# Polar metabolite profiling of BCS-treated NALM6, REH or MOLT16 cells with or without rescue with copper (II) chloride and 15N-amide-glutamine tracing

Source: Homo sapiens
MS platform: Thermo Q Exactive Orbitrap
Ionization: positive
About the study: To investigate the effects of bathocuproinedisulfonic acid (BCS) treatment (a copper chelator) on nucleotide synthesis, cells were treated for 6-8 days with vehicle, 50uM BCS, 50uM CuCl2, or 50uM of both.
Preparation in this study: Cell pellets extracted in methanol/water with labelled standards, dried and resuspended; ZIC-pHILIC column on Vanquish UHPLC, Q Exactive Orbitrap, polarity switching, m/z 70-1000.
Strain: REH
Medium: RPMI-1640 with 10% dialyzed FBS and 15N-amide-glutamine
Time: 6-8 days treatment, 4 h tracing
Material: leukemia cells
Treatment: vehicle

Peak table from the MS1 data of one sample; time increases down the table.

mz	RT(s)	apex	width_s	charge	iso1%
97.040	359	7.0e4	20	-	-
99.079	360	4.7e5	19	-	-
225.087	360	1.8e5	23	-	-
814.628	360	1.1e5	33	-	-
721.503	360	9.9e4	29	-	-
289.072	360	9.4e4	22	-	-
352.320	360	8.0e4	10	-	-
310.110	360	7.5e4	20	-	-
130.061	362	2.7e5	55	-	-
253.081	362	2.3e5	23	-	-
264.079	362	2.0e5	31	-	-
198.186	362	1.1e5	76	-	-
327.007	362	9.0e4	109	-	-
123.100	362	8.0e4	35	-	-
304.050	362	6.8e4	20	-	-
124.082	363	6.1e5	10	-	-
124.083	363	4.1e5	6	-	-
123.041	363	7.0e4	12	-	-
167.093	365	5.4e5	76	-	-
277.102	365	1.0e5	22	-	-
245.113	365	9.5e4	35	-	-
241.154	365	6.9e4	9	-	-
196.061	366	2.5e5	28	-	-
213.099	366	2.1e5	70	-	-
167.155	366	7.8e4	94	-	-
331.113	366	7.4e4	10	-	-
172.142	368	7.7e4	64	-	-
393.289	368	7.1e4	82	-	-
130.098	369	4.0e5	28	-	-
136.040	369	2.3e5	184	-	-
167.129	369	2.2e5	19	-	-
155.129	369	2.1e5	9	-	-
286.065	369	2.0e5	45	-	-
216.087	369	1.9e5	23	-	-
152.118	369	1.6e5	36	-	-
212.038	369	1.6e5	42	-	-
171.124	369	1.2e5	29	-	-
299.122	369	1.1e5	28	-	-
179.129	369	9.1e4	29	-	-
139.123	369	8.6e4	23	-	-
153.114	371	8.8e5	33	-	-
122.072	371	8.2e5	45	-	-
151.098	371	8.2e5	55	-	-
119.082	371	7.3e5	23	-	-
111.092	371	7.3e5	19	-	-
110.071	371	6.6e5	13	-	-
136.087	371	5.3e5	23	-	-
165.114	371	4.3e5	29	-	-
138.103	371	4.3e5	73	-	-
155.093	371	4.0e5	66	-	-
139.098	371	2.9e5	61	-	-
87.055	371	2.7e5	41	-	-
170.093	371	2.5e5	13	-	-
158.093	371	2.3e5	15	-	-
197.104	371	2.3e5	33	-	-
76.039	371	2.1e5	12	-	-
192.125	371	2.1e5	54	-	-
233.040	371	1.7e5	20	-	-
208.119	371	1.5e5	29	-	-
194.140	371	1.4e5	67	-	-
172.067	371	1.2e5	28	-	-
180.125	371	1.2e5	17	-	-
177.077	371	1.1e5	49	-	-
135.067	371	1.1e5	55	-	-
111.079	371	1.0e5	31	-	-
100.051	371	1.0e5	57	-	-
205.108	371	9.3e4	28	-	-
186.088	371	9.2e4	10	-	-
101.107	371	9.1e4	13	-	-
218.103	371	9.0e4	26	-	-
180.113	371	9.0e4	17	-	-
279.091	371	8.7e4	22	-	-
217.119	371	8.0e4	26	-	-
99.055	372	7.1e5	48	-	-
165.077	372	2.7e5	63	-	-
131.034	372	1.2e5	31	-	-
96.056	372	1.2e5	41	-	-
120.056	372	1.1e5	69	-	-
100.039	372	1.1e5	29	-	-
113.023	373	5.4e5	29	-	-
516.038	373	4.5e5	39	-	-
104.053	373	4.4e5	22	-	-
189.074	373	2.9e5	23	-	-
190.071	373	2.6e5	38	-	-
275.123	373	2.6e5	65	-	-
210.061	373	1.7e5	35	-	-
118.065	373	1.3e5	45	-	-
219.135	373	1.2e5	23	-	-
459.974	373	1.1e5	78	-	-
144.081	373	8.1e4	25	-	-
155.069	375	6.1e5	23	-	-
556.031	375	2.3e5	28	-	-
146.060	375	1.2e5	20	-	-
548.012	375	1.2e5	33	-	-
320.077	375	1.1e5	42	-	-
199.145	375	9.7e4	121	-	-
151.058	375	7.7e4	7	-	-
140.045	376	2.3e5	20	-	-
155.075	376	1.0e5	16	-	-
82.048	376	9.8e4	29	-	-
